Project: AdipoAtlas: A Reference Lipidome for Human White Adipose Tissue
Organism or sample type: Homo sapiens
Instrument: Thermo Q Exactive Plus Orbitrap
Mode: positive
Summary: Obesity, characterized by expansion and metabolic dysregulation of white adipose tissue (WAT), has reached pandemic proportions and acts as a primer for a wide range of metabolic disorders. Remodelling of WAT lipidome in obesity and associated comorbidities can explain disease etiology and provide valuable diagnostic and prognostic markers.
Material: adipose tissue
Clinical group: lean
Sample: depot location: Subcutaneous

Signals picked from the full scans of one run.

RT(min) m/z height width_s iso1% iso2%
22.10 118.065 1.8e6 7 - -
22.10 164.013 1.0e6 82 - -
22.15 141.000 4.8e6 7 - -
22.16 214.095 1.6e6 8 - -
22.17 146.980 2.8e6 15 - -
22.19 159.030 1.1e6 6 - -
22.19 288.922 1.1e6 126 - -
22.20 223.096 1.8e6 19 - -
22.22 118.065 1.9e6 6 - -
22.22 141.000 5.5e6 7 - -
22.23 216.923 1.0e6 60 - -
22.24 199.189 1.9e6 107 - -
22.24 897.751 1.6e6 11 - -
22.25 871.735 9.1e5 11 - -
22.26 164.920 5.2e5 93 - -
22.28 898.754 9.7e5 13 - -
22.28 872.739 6.3e5 11 - -
22.28 923.767 5.6e5 15 - -
22.31 976.778 6.9e5 10 71 25
22.33 214.095 1.3e6 11 - -
22.34 954.796 5.2e5 9 57 -
22.40 702.616 7.4e5 9 50 -
22.41 664.660 4.4e6 8 49 15
22.41 738.660 2.4e6 12 52 14
22.41 743.615 1.8e6 12 49 14
22.41 646.649 1.7e6 7 47 12
22.41 712.644 6.7e5 10 - -
22.41 717.600 5.1e5 11 - -
22.41 764.675 3.0e6 16 49 -
22.41 759.589 5.4e5 13 55 -
22.42 146.980 2.6e6 27 - -
22.43 141.000 4.9e6 4 - -
22.43 214.084 1.9e6 5 - -
22.46 214.095 1.4e6 11 - -
22.47 141.000 4.9e6 3 - -
22.48 214.085 1.7e6 9 - -
22.48 771.637 5.1e5 12 18 -
22.49 769.631 2.7e6 17 - -
22.49 785.605 9.6e5 15 45 16
22.50 149.023 3.0e6 78 - -
